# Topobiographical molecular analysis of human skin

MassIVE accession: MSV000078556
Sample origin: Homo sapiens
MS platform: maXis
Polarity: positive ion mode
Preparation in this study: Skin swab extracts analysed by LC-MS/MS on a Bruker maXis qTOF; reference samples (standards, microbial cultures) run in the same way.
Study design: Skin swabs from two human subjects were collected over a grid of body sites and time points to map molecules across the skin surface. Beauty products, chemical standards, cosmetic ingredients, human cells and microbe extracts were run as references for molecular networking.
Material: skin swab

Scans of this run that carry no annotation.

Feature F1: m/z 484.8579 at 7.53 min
-----
117.092 30
157.123 50
175.133 37
206.137 44
233.181 23
235.159 34
264.179 32
273.208 30
291.227 19
322.223 24
330.215 16
351.243 20
380.267 27
407.306 17
465.349 18
470.309 17
473.855 63
474.355 57
476.333 100
476.830 100
477.331 35
482.375 20
-----

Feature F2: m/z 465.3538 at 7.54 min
-----
99.079 21
115.073 61
117.091 84
133.086 17
137.104 23
157.123 100
158.124 14
175.133 65
204.153 18
224.171 18
233.173 96
234.173 19
267.184 13
291.216 49
292.218 13
309.222 14
315.295 12
349.258 48
407.300 15
425.306 12
449.380 28
450.387 17
-----

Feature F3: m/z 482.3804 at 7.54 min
-----
115.076 10
157.121 33
177.117 9
206.139 19
215.163 24
233.177 13
235.160 16
264.180 22
273.208 10
290.724 20
291.218 8
293.203 11
302.205 7
322.220 14
371.241 9
473.856 100
474.358 57
474.859 9
475.362 7
476.333 63
476.833 30
477.336 9
-----

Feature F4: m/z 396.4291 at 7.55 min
-----
95.087 80
97.102 80
105.035 80
190.996 70
269.222 63
367.185 63
371.131 63
378.405 100
-----

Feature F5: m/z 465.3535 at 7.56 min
-----
99.081 18
115.075 37
117.090 73
157.121 94
159.135 19
175.132 99
176.136 12
215.166 24
233.175 100
234.181 12
235.185 11
251.186 22
262.200 12
291.217 56
292.219 24
309.232 16
349.255 44
367.260 13
407.300 24
425.315 19
426.314 12
449.386 18
-----

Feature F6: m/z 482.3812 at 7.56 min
-----
99.079 6
157.123 45
158.124 8
175.131 8
177.119 9
206.140 21
215.162 20
233.177 15
235.160 14
244.165 7
264.182 9
273.204 9
290.724 6
293.201 16
331.250 12
473.854 100
474.358 39
474.858 11
475.363 7
476.332 66
476.832 47
477.333 8
-----

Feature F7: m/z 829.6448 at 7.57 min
-----
115.111 24
117.091 12
133.085 5
146.095 5
159.138 13
173.153 100
174.157 8
175.132 20
177.113 7
214.157 6
231.195 61
232.198 8
233.174 16
269.718 6
289.238 24
290.240 7
291.217 10
309.228 7
347.277 14
349.261 8
367.274 5
414.428 12
-----

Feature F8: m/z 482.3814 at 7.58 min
-----
115.074 8
117.092 11
157.123 33
158.122 8
206.139 17
215.163 16
233.175 12
235.159 8
251.184 8
261.705 8
264.179 19
273.204 8
290.725 15
293.203 13
331.250 7
389.289 10
473.854 100
474.357 48
474.861 16
476.333 81
476.836 41
480.375 9
-----

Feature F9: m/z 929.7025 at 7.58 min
-----
99.081 14
117.090 11
135.082 9
157.122 100
158.122 8
173.094 7
175.133 17
191.107 13
215.164 49
216.165 10
217.178 7
233.173 20
234.176 6
273.206 28
291.217 9
331.250 11
349.261 7
389.289 11
414.427 25
466.348 6
926.473 7
927.483 9
-----

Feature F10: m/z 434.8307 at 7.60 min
-----
115.111 23
116.113 28
173.154 57
185.133 53
203.115 43
214.155 67
231.090 21
231.195 48
232.130 29
243.175 28
249.100 23
261.156 21
272.200 48
347.170 44
405.212 29
405.323 22
423.827 34
424.329 23
424.833 51
426.304 100
426.811 25
427.801 30
-----

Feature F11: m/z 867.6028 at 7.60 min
-----
134.091 53
173.153 86
181.193 61
268.268 53
290.231 53
317.842 55
356.306 57
396.415 100
414.430 84
415.434 59
422.813 55
512.733 63
540.539 63
729.189 55
729.473 53
747.526 80
748.527 67
767.545 55
787.592 65
794.744 61
864.050 61
865.547 55
-----

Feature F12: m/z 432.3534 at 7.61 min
-----
115.112 29
117.090 22
173.152 36
174.161 26
175.130 20
203.112 18
215.123 22
231.195 33
232.132 26
233.173 20
243.177 35
249.099 30
272.701 21
289.129 22
301.218 26
348.176 20
355.339 18
371.322 23
389.254 18
423.831 100
426.306 70
426.808 27
-----

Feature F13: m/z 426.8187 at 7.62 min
-----
115.111 69
117.091 34
173.154 100
174.158 20
175.133 57
185.134 45
186.121 10
214.155 82
231.195 47
233.174 40
234.178 11
243.176 41
272.199 24
272.702 16
289.235 18
291.218 21
292.219 15
330.241 16
347.279 12
349.262 19
369.260 10
371.240 12
-----

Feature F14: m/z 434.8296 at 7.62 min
-----
115.111 57
173.155 77
174.091 38
203.111 57
214.154 100
231.197 29
243.180 36
272.117 28
307.142 30
317.251 37
330.232 33
339.289 83
345.159 28
347.178 39
399.319 28
405.218 31
419.243 68
423.832 33
424.328 26
424.828 33
426.307 95
426.813 59
-----

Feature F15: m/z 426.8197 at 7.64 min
-----
115.111 50
117.090 45
118.094 14
173.154 100
174.157 19
175.132 50
185.133 35
186.134 14
214.155 66
231.195 58
232.200 16
233.174 38
243.176 52
249.211 11
272.195 17
291.218 26
301.218 12
347.276 12
349.256 28
387.271 15
415.824 13
423.824 17
-----

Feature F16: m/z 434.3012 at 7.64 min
-----
173.153 67
175.135 28
185.135 27
191.059 28
193.121 31
203.110 72
209.072 37
214.156 61
231.091 27
232.134 25
243.171 25
249.103 36
289.129 65
307.140 29
339.286 40
347.177 55
405.216 26
417.342 29
419.239 85
423.827 26
426.307 100
426.808 59
-----

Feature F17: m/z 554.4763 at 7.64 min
-----
107.087 7
117.093 10
124.083 7
133.085 42
141.159 7
146.091 11
152.062 7
168.106 7
169.117 7
177.112 23
199.124 10
221.137 16
222.140 7
283.172 13
299.292 21
327.200 40
328.206 8
343.320 10
405.360 8
537.437 100
538.438 37
539.446 8
-----

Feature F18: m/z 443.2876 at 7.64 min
-----
117.093 29
151.092 29
174.152 20
175.135 21
189.006 23
191.020 51
207.014 21
209.032 47
247.050 33
305.091 35
307.095 31
309.102 38
347.138 23
361.328 20
362.134 76
363.129 22
365.145 39
385.242 19
423.192 20
441.224 100
441.320 21
441.779 22
-----

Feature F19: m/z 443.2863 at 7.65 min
-----
95.083 33
99.077 35
115.109 33
117.090 37
134.039 33
161.009 45
173.152 41
191.021 80
193.015 51
210.031 35
231.051 100
231.195 81
246.067 39
247.047 90
249.057 66
262.072 75
347.135 48
362.136 53
365.145 46
367.134 58
441.224 52
441.780 76
-----

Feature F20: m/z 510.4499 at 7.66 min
-----
111.117 4
133.083 14
171.031 4
173.152 9
177.113 8
187.120 7
193.101 4
203.096 5
206.802 9
221.137 11
255.278 4
283.175 20
291.149 4
299.296 13
300.292 9
343.317 15
344.321 8
348.186 5
450.381 5
493.411 100
494.411 49
495.416 10
-----

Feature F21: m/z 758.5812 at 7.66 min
-----
115.112 9
117.092 8
173.154 24
174.158 8
185.133 13
214.155 21
231.193 24
232.199 8
233.173 8
272.198 11
273.198 10
289.231 10
301.213 10
347.284 8
414.419 9
754.041 9
754.549 40
755.049 58
755.556 48
756.059 30
756.530 100
757.032 96
-----

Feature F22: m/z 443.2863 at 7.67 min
-----
151.096 50
160.983 37
167.104 26
173.155 30
191.021 30
207.017 29
231.060 34
231.196 29
247.047 100
249.057 45
251.057 28
304.103 48
307.107 64
309.093 45
362.140 50
365.156 39
405.174 32
424.200 27
425.189 32
425.338 36
441.228 50
441.773 33
-----

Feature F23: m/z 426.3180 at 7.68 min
-----
115.111 56
117.090 46
159.135 11
173.153 100
174.156 13
175.131 26
185.134 42
214.155 49
231.195 42
233.174 26
243.176 34
249.207 13
269.719 11
270.220 10
272.200 12
289.237 31
291.218 15
301.217 15
349.257 11
369.256 12
423.828 23
424.328 13
-----

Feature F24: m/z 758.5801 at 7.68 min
-----
115.110 6
117.088 5
173.153 21
184.072 4
185.134 7
214.155 12
231.194 12
232.197 5
243.177 6
272.195 6
272.698 5
289.236 5
301.216 8
414.430 7
746.041 5
754.045 5
754.552 32
755.055 50
755.552 30
756.056 11
756.529 100
757.030 93
-----

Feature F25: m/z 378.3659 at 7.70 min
-----
104.080 6
113.134 6
120.958 7
127.146 9
133.087 20
135.093 6
151.097 100
152.097 6
153.160 6
155.003 7
165.112 5
184.073 8
211.242 11
223.104 6
299.307 6
361.329 27
362.335 20
-----

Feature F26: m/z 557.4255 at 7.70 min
-----
97.104 17
102.065 16
124.083 19
133.087 24
134.089 16
177.114 23
232.135 20
233.180 25
269.715 18
301.153 19
309.189 17
371.098 27
372.096 18
373.099 16
384.708 17
438.823 20
548.901 100
549.400 37
550.265 16
551.380 25
555.406 18
555.473 22
-----

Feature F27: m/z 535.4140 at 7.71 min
-----
113.060 9
133.087 19
141.163 10
162.997 9
177.112 8
221.147 8
249.104 8
274.194 10
329.849 10
363.802 9
518.385 9
520.332 10
522.330 9
525.285 11
526.885 100
527.395 32
527.888 16
528.397 13
528.898 9
529.365 33
529.854 11
533.863 11
-----

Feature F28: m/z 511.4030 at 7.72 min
-----
115.074 24
115.111 18
117.091 15
124.079 21
157.121 40
215.163 20
222.134 25
233.174 27
235.160 26
264.177 19
272.701 16
293.196 20
502.876 100
503.374 57
503.883 19
504.870 75
505.366 51
505.853 22
508.360 29
508.691 37
509.026 29
509.378 46
-----

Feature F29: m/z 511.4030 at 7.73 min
-----
133.086 15
157.123 27
158.128 9
173.153 12
175.132 12
206.137 18
215.164 12
225.820 9
233.178 17
235.159 16
273.206 10
331.245 10
502.876 100
503.378 57
503.881 31
504.872 33
505.356 34
505.861 18
506.363 12
508.359 22
508.690 14
509.375 27
-----

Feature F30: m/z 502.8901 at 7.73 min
-----
115.073 19
115.109 25
157.123 100
159.139 15
175.132 39
176.135 18
206.140 25
215.165 40
225.818 16
233.174 42
235.162 43
243.175 18
261.706 25
262.203 19
272.196 16
273.205 19
291.216 34
298.251 17
389.293 23
405.351 17
465.343 16
487.318 18
-----

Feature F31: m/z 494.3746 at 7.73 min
-----
117.091 100
157.122 87
173.154 20
175.133 82
177.110 20
215.161 16
224.172 15
231.196 24
232.122 17
233.173 69
234.179 20
265.167 23
291.218 32
292.219 14
349.256 17
407.305 17
465.340 18
482.858 24
483.363 28
485.838 26
491.377 46
491.873 16
-----

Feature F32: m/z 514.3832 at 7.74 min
-----
133.086 19
157.121 75
206.137 24
215.165 21
233.180 14
235.156 22
264.180 13
293.200 15
349.266 13
502.876 100
503.379 77
503.881 22
504.376 13
504.873 88
505.361 45
505.859 30
507.352 13
508.350 13
509.016 18
511.387 24
511.894 49
512.387 13
-----

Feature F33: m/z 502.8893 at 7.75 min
-----
115.075 12
117.091 37
157.122 100
158.125 11
175.132 23
177.121 10
206.140 26
215.164 45
216.166 11
233.176 28
235.160 25
253.191 12
261.705 46
262.207 12
264.181 14
273.204 19
290.726 18
291.220 18
319.742 11
331.245 17
389.291 13
483.372 11
-----

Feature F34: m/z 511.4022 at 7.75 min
-----
115.074 12
157.122 55
193.115 8
206.137 13
215.163 17
233.176 19
235.162 26
262.205 14
290.726 15
319.741 10
349.262 9
502.876 100
503.378 71
503.878 23
504.382 11
504.875 23
505.354 38
505.856 28
506.364 15
508.356 9
508.693 9
509.352 8
-----

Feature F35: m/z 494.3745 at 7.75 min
-----
102.067 15
115.074 25
117.091 83
157.122 100
175.132 84
185.132 14
215.163 41
233.174 82
291.218 71
309.195 16
349.256 20
362.226 24
407.299 25
482.861 42
483.360 41
484.365 15
485.340 62
485.840 22
491.330 16
491.377 44
491.874 18
492.366 18
-----

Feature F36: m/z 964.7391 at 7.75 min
-----
109.100 29
146.038 35
177.110 36
219.128 31
227.119 34
295.039 30
377.790 30
382.204 32
414.426 52
471.348 40
614.243 31
735.763 30
755.048 36
757.033 48
832.172 39
833.830 30
847.536 42
947.602 30
947.691 100
948.700 62
960.782 48
961.807 36
-----

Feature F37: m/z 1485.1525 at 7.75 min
-----
101.094 8
115.076 8
115.111 22
116.122 8
117.092 29
118.093 13
119.100 9
123.119 7
157.117 7
159.137 9
173.153 100
174.156 17
231.196 10
232.196 8
233.166 7
289.233 7
347.272 9
523.353 7
1403.091 8
1439.812 8
1476.907 8
1483.452 6
-----

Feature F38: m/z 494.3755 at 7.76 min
-----
115.075 28
117.091 47
133.085 14
137.107 13
157.122 100
175.133 60
215.165 24
231.194 13
233.174 65
251.188 13
291.216 47
349.258 31
350.266 17
407.296 17
425.315 13
465.342 15
482.858 15
483.358 30
485.341 25
485.836 14
491.375 23
492.377 13
-----

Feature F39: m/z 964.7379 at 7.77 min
-----
123.082 55
127.077 61
161.129 61
187.147 55
253.048 53
366.419 55
396.425 63
414.426 87
415.431 55
447.209 55
459.468 55
521.358 55
560.427 68
675.507 66
757.033 63
818.157 68
828.500 61
832.889 58
920.551 68
940.528 58
943.475 55
947.680 100
-----

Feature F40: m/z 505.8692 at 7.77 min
-----
115.075 25
117.091 20
157.122 100
175.133 25
177.120 12
206.141 43
215.164 39
233.175 35
235.160 15
262.204 19
264.180 13
273.203 24
290.724 18
291.215 20
293.202 12
322.222 11
331.248 22
389.288 15
427.336 12
502.874 63
503.032 11
503.376 50
-----

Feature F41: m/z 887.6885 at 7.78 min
-----
115.112 40
117.090 14
159.137 8
173.153 100
174.157 14
175.133 16
231.195 81
232.199 21
233.175 17
249.206 5
289.237 32
290.241 11
291.216 7
309.229 4
347.276 14
349.257 7
405.324 6
407.299 5
414.429 4
463.365 7
523.380 4
883.623 5
-----

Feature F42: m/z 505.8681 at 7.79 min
-----
117.091 20
157.122 100
173.152 17
175.133 28
177.118 18
206.140 46
215.164 28
233.178 33
235.160 27
262.203 17
264.182 35
273.207 23
290.727 31
291.220 15
331.245 27
389.289 16
427.337 18
428.346 15
429.280 24
502.874 44
503.018 21
503.374 37
-----

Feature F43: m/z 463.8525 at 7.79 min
-----
115.112 25
117.091 19
173.155 40
175.130 15
191.167 16
214.153 60
231.195 31
243.177 61
269.722 15
272.200 26
272.698 15
289.237 15
298.738 19
301.218 20
301.723 17
330.241 29
383.311 38
447.291 15
452.847 25
455.326 100
455.829 65
456.332 21
-----

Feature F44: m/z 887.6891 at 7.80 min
-----
115.076 2
115.112 24
116.115 3
117.091 8
159.138 5
173.154 100
174.157 10
175.133 10
217.178 2
231.195 52
232.199 9
233.174 7
249.206 2
289.238 15
290.241 5
291.217 4
347.278 8
348.279 1
349.256 2
405.319 3
407.299 2
463.363 2
-----

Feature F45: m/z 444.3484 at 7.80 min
-----
115.074 11
115.112 42
117.091 56
118.096 9
145.120 8
159.135 9
173.153 63
174.155 8
175.132 73
204.153 10
231.194 18
233.174 100
234.178 17
251.186 8
291.214 40
293.222 10
349.260 18
361.326 12
367.266 8
407.301 21
425.313 10
438.831 7
-----

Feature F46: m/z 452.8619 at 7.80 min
-----
115.111 40
117.092 24
173.153 100
175.133 24
185.134 14
214.153 44
231.195 72
233.173 36
241.200 13
243.177 17
261.204 13
269.717 35
272.194 17
272.699 13
289.238 29
291.217 23
298.741 14
307.246 14
347.279 13
348.282 13
349.257 20
405.319 18
-----

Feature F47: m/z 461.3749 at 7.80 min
-----
115.111 39
117.091 16
173.153 49
214.156 51
231.194 27
232.136 13
243.176 49
269.716 32
272.195 21
289.237 22
301.218 14
347.282 12
361.330 21
362.338 11
379.366 9
383.314 29
452.850 68
453.353 35
453.851 17
455.329 100
455.829 38
456.329 13
-----

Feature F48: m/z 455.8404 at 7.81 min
-----
115.112 72
116.116 13
117.090 34
173.153 100
174.156 20
175.131 37
185.135 39
214.154 81
231.195 51
232.197 12
233.174 37
243.175 39
249.205 13
272.198 27
289.237 23
291.216 12
301.215 16
361.329 40
369.260 12
452.853 19
453.349 29
453.853 14
-----

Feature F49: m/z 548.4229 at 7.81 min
-----
131.106 42
133.085 29
175.131 20
189.150 17
193.126 14
221.136 20
222.156 41
233.176 41
243.154 15
269.813 15
277.710 21
291.215 16
332.773 14
471.370 14
497.314 14
501.333 16
531.440 15
539.898 100
540.396 59
541.390 19
542.111 15
542.385 25
-----

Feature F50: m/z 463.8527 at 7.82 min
-----
115.112 34
117.092 10
173.153 61
174.157 8
185.132 21
214.155 41
231.195 23
233.174 10
243.176 36
269.718 7
272.197 20
272.699 11
301.216 20
330.241 8
383.313 54
384.317 8
452.851 31
453.352 16
453.852 9
455.327 100
455.829 56
456.330 16
-----

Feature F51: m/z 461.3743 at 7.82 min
-----
115.112 25
117.090 13
173.154 47
175.131 17
185.135 16
214.155 37
231.196 21
233.176 16
243.175 34
269.722 11
272.196 16
298.737 14
301.218 20
361.331 18
383.312 44
384.317 11
452.850 53
453.352 55
453.852 12
455.327 100
455.829 69
456.333 19
-----

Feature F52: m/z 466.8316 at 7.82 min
-----
115.112 58
173.152 78
174.157 19
185.135 20
214.154 61
215.132 14
231.195 29
243.175 49
272.197 40
301.217 21
369.259 17
384.316 25
427.303 16
429.283 15
445.315 14
455.327 100
455.829 75
456.331 33
463.840 61
464.341 67
464.846 32
465.325 17
-----

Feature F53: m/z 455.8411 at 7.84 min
-----
115.111 43
117.090 26
173.153 100
174.155 18
175.133 18
185.134 38
214.155 50
231.195 44
232.197 10
233.174 22
243.176 48
269.719 8
272.196 25
289.237 14
291.217 12
301.218 11
349.258 10
361.329 16
378.356 8
429.278 8
452.849 14
453.351 17
-----

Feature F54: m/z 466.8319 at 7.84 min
-----
115.113 25
117.091 17
173.154 88
174.158 21
185.133 16
214.156 62
231.195 26
243.176 37
272.196 52
301.220 26
301.722 16
330.239 20
384.314 24
455.329 100
455.830 80
456.330 33
463.313 29
463.839 76
464.340 44
464.813 16
464.844 42
465.314 15
-----

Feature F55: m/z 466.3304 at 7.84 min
-----
115.111 28
117.090 15
173.154 70
174.155 12
185.134 34
214.154 64
233.177 25
243.174 45
272.198 26
272.697 14
289.238 13
301.218 23
330.740 15
383.312 35
384.314 23
455.326 100
455.830 89
456.331 47
463.272 13
463.308 93
463.834 65
464.340 45
-----

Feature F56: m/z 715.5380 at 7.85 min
-----
111.117 9
117.090 63
133.086 11
173.152 11
175.132 100
176.138 30
184.072 8
190.121 8
221.138 11
230.159 9
233.173 32
234.171 12
251.186 14
291.215 37
303.687 10
349.256 13
350.263 10
407.310 10
415.758 8
438.349 8
465.349 12
657.476 8
-----

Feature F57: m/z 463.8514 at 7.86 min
-----
115.111 32
117.090 15
173.153 54
185.136 16
203.111 11
214.154 27
231.194 25
243.176 26
272.197 24
272.698 10
301.217 22
319.197 10
347.279 9
383.313 37
384.315 15
405.215 14
452.849 21
453.349 23
453.853 10
455.329 100
455.831 42
456.330 16
-----

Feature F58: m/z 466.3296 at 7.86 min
-----
115.112 25
116.115 12
117.091 15
173.153 46
174.156 16
175.132 12
185.133 30
214.154 58
231.195 36
243.176 28
272.195 43
272.699 15
289.237 20
301.217 27
301.719 11
383.312 19
455.326 100
455.833 69
456.333 32
463.311 84
463.837 72
464.344 55
-----

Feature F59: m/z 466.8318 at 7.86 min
-----
115.112 36
117.090 21
173.153 100
174.157 17
185.135 40
214.155 76
231.195 39
243.178 51
272.197 49
289.238 29
301.220 26
330.234 19
347.284 19
384.317 22
455.327 98
455.828 78
456.327 33
456.832 21
463.817 54
464.318 53
464.843 29
465.308 24
-----

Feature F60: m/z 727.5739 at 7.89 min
-----
97.097 10
124.079 11
133.086 11
163.145 11
173.153 12
184.073 19
240.264 21
266.284 34
267.287 13
272.190 12
284.296 25
299.733 11
337.238 10
372.236 11
550.552 28
568.565 100
569.572 28
598.349 11
679.224 10
705.526 10
725.015 24
725.535 13
-----
